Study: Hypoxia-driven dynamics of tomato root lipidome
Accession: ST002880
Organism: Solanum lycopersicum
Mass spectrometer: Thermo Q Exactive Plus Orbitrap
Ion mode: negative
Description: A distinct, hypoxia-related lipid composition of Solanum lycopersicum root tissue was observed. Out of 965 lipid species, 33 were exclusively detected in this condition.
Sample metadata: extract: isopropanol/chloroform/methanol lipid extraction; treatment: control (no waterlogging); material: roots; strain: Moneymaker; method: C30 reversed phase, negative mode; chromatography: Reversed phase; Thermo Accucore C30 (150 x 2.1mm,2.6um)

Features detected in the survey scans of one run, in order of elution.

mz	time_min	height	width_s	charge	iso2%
295.0066	26.13	1.1e5	8	-	-
118.9229	26.15	5.4e5	31	-	-
216.8534	26.15	3.3e5	10	-	-
135.8936	26.15	3.3e5	15	-	-
195.9915	26.15	1.9e5	13	-	-
187.9412	26.15	1.5e5	11	-	-
124.9901	26.15	1.5e5	13	-	-
137.8907	26.15	1.3e5	24	-	-
100.9447	26.15	1.2e5	24	-	-
196.8539	26.15	1.1e5	23	-	-
309.1016	26.15	9.2e4	11	-	-
723.4794	26.18	2.8e5	11	2	-
132.8990	26.18	1.6e5	23	-	-
176.9124	26.18	1.3e5	29	-	-
724.6833	26.18	1.3e5	8	1	-
182.8559	26.18	9.1e4	29	-	-
194.8533	26.18	8.3e4	15	-	-
882.6962	26.21	6.7e5	6	1	19
139.0058	26.21	9.4e4	29	-	-
193.8542	26.21	8.7e4	24	-	-
190.8551	26.21	8.6e4	10	-	-
971.7591	26.24	1.2e5	7	1	-
146.9221	26.26	2.2e5	13	-	-
239.0596	26.26	2.0e5	8	-	-
768.7090	26.26	1.2e5	8	1	-
112.9450	26.29	1.6e5	39	-	-
165.0399	26.29	1.1e5	8	-	-
313.0788	26.29	1.1e5	8	-	-
160.8877	26.29	9.8e4	18	-	-
161.8931	26.32	3.0e5	70	-	-
333.8561	26.32	1.3e5	27	-	-
112.9977	26.32	9.1e4	15	-	-
887.6988	26.34	4.2e5	6	1	29
150.8885	26.34	1.5e5	29	-	-
182.8608	26.34	1.4e5	29	-	-
334.8548	26.34	1.3e5	31	-	-
186.8873	26.37	4.1e5	112	-	-
336.8558	26.37	2.0e5	27	-	-
144.8967	26.37	1.2e5	52	-	-
717.4789	26.37	8.8e4	6	2	-
113.0230	26.40	2.3e5	15	-	-
326.0626	26.40	1.0e5	108	-	-
722.6674	26.42	7.6e5	6	1	-
597.1889	26.42	3.5e5	15	1	-
583.1365	26.42	1.3e5	13	1	-
551.1989	26.45	8.6e5	16	1	5
280.8984	26.45	3.4e5	10	-	-
294.9504	26.45	1.6e5	11	-	-
243.8535	26.45	9.4e4	16	-	-
319.8729	26.45	9.1e4	10	-	-
639.5302	26.45	8.2e4	10	-	-
197.9626	26.48	8.6e5	8	-	-
180.9723	26.48	3.8e5	8	-	-
154.9727	26.48	3.1e5	8	-	-
195.0244	26.48	2.5e5	7	-	-
261.9143	26.48	2.3e5	110	-	-
241.8563	26.48	1.5e5	10	-	-
264.9345	26.48	1.4e5	7	-	-
246.8524	26.48	1.3e5	10	-	-
173.8683	26.48	1.0e5	10	-	-
174.8281	26.48	1.0e5	24	-	-
251.8854	26.48	9.8e4	18	-	-
129.8781	26.48	8.9e4	8	-	-
250.8472	26.48	7.8e4	7	-	-
239.0596	26.50	4.2e5	6	-	-
313.0788	26.50	2.6e5	6	-	-
165.0400	26.50	2.5e5	10	-	-
146.9224	26.50	2.4e5	26	-	-
223.0280	26.50	1.4e5	5	-	-
112.9977	26.50	9.2e4	10	-	-
116.9196	26.53	9.1e5	11	-	-
135.8936	26.56	3.4e5	31	-	-
132.8990	26.56	1.5e5	31	-	-
212.8454	26.56	1.2e5	10	-	-
137.8907	26.56	1.1e5	13	-	-
122.9682	26.56	1.1e5	10	-	-
128.0341	26.56	9.8e4	1156	-	-
195.9915	26.56	8.6e4	8	-	-
913.7143	26.59	6.6e5	6	1	-
901.7145	26.59	2.2e5	6	1	-
709.5714	26.61	1.2e5	10	-	-
724.4873	26.61	9.9e4	8	2	-
145.0495	26.64	4.7e5	206	-	-
597.1890	26.67	3.3e5	8	-	-
583.1366	26.67	1.1e5	28	-	-
178.8875	26.67	9.0e4	68	-	-
239.0596	26.72	2.5e5	8	-	-
187.8881	26.75	7.1e5	112	1	-
192.8897	26.75	4.4e5	70	-	-
158.8922	26.75	2.5e5	70	-	-
313.0787	26.75	1.5e5	6	-	-
927.7300	26.77	7.4e5	10	1	21
164.8945	26.77	3.1e5	113	-	-
146.9223	26.77	2.0e5	13	-	-
146.8974	26.77	1.4e5	112	-	-
140.8987	26.77	1.2e5	40	-	-
143.8978	26.77	1.1e5	70	-	-
598.1911	26.86	1.3e5	19	-	-
112.9977	26.88	1.0e5	29	-	-
113.0231	26.91	2.5e5	16	-	-
